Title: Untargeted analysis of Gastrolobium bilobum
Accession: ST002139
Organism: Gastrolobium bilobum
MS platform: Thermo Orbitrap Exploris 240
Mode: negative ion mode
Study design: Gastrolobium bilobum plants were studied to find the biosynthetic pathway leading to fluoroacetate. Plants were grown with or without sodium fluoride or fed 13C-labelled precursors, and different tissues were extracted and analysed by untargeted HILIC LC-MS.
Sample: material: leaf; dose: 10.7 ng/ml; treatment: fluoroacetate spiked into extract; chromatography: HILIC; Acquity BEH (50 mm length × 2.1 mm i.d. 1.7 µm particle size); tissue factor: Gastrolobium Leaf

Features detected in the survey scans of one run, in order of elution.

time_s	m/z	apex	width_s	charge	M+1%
11	606.3407	7.2e4	1	-	-
11	337.2137	7.0e4	1	-	-
11	227.0544	7.0e4	1	-	-
11	323.1502	5.6e4	3	-	-
11	115.0036	5.2e4	3	-	-
11	68.0142	5.0e4	5	-	-
11	297.2437	4.7e4	1	-	-
11	196.9024	4.6e4	1	-	-
11	239.0925	4.8e5	1	1	11
11	433.2840	4.1e5	1	1	20
11	353.1609	2.4e5	1	-	-
11	325.1659	1.9e5	1	1	18
11	315.1386	1.8e5	1	-	-
11	211.0977	1.4e5	1	-	-
11	181.0143	1.2e5	1	-	-
11	275.1653	1.1e5	1	-	-
11	171.0663	1.0e5	2	-	-
11	507.2644	1.0e5	1	-	-
11	280.1555	9.5e4	1	-	-
11	397.2059	9.3e4	1	-	-
11	396.3113	7.6e4	1	-	-
11	166.0509	7.2e4	1	-	-
11	436.2841	7.1e4	2	-	-
11	317.1760	5.5e4	1	-	-
11	270.0346	5.0e4	1	-	-
11	337.2387	4.8e4	1	-	-
11	221.0820	4.6e4	2	-	-
11	428.3016	3.9e5	1	-	-
11	299.2592	2.3e5	1	-	-
11	384.2151	2.0e5	1	-	-
11	432.2719	1.9e5	1	-	-
11	459.2025	1.8e5	1	1	25
11	458.2873	1.6e5	1	-	-
11	418.2734	1.6e5	1	-	-
11	439.3066	1.3e5	1	-	-
11	152.0353	1.3e5	1	-	-
11	169.8342	1.0e5	2	-	-
11	293.1509	9.4e4	1	-	-
11	213.8797	8.4e4	1	-	-
11	387.2526	7.3e4	2	-	-
11	224.1656	7.1e4	1	-	-
11	387.2869	6.6e4	1	-	-
11	371.1711	6.1e4	2	-	-
11	411.2869	6.0e4	1	-	-
11	323.2229	5.5e4	1	-	-
11	420.2712	5.0e4	1	-	-
11	412.3068	4.7e5	1	-	-
11	445.2921	3.8e5	1	1	18
11	395.1759	2.7e5	1	-	-
11	501.2687	2.5e5	1	1	33
11	404.2405	1.7e5	1	-	-
11	220.0980	1.7e5	1	-	-
11	403.2814	1.7e5	1	-	-
11	385.2347	1.3e5	1	-	-
11	283.1916	1.3e5	1	-	-
11	371.1534	9.7e4	1	-	-
11	167.8367	9.0e4	2	-	-
11	210.0772	8.8e4	1	-	-
11	416.1562	8.4e4	1	-	-
11	385.2962	7.3e4	1	-	-
11	307.1553	7.0e4	1	-	-
11	171.8316	6.3e4	1	-	-
11	297.2074	6.2e4	2	-	-
11	327.1451	5.5e4	2	-	-
11	251.1654	5.2e4	2	-	-
11	185.9474	5.1e4	4	-	-
11	429.2966	6.0e5	1	1	28
11	138.0197	4.9e5	1	-	-
11	295.1552	4.1e5	1	1	15
11	473.2826	2.4e5	1	-	-
11	309.2072	2.3e5	1	1	24
11	311.1503	2.0e5	1	-	-
11	474.2830	2.0e5	1	-	-
11	281.1394	1.5e5	1	-	-
11	341.1607	1.1e5	1	-	-
11	518.2593	1.0e5	1	-	-
11	271.2281	9.7e4	1	-	-
11	325.2020	9.2e4	1	-	-
11	242.9461	7.5e4	1	-	-
11	297.1708	7.1e4	1	-	-
11	227.0596	6.7e4	4	-	-
11	455.2640	6.2e4	1	-	-
11	333.2073	6.1e4	2	-	-
11	325.1296	5.9e4	2	-	-
11	417.2609	4.8e4	1	-	-
11	430.2270	5.2e5	1	1	20
11	310.9971	4.5e5	1	-	-
11	240.1605	2.8e5	1	1	11
11	403.2081	2.6e5	1	-	-
11	394.2195	1.4e5	1	-	-
11	401.2295	1.1e5	1	-	-
11	443.2767	7.6e4	1	-	-
11	281.1758	7.4e4	2	-	-
11	376.1879	7.0e4	1	-	-
11	267.1603	5.9e4	2	-	-
11	209.0819	5.4e4	1	-	-
11	267.1238	5.3e4	2	-	-
11	229.0720	5.1e4	1	-	-
11	310.1743	5.1e4	1	-	-
12	248.0015	5.2e5	1	-	-
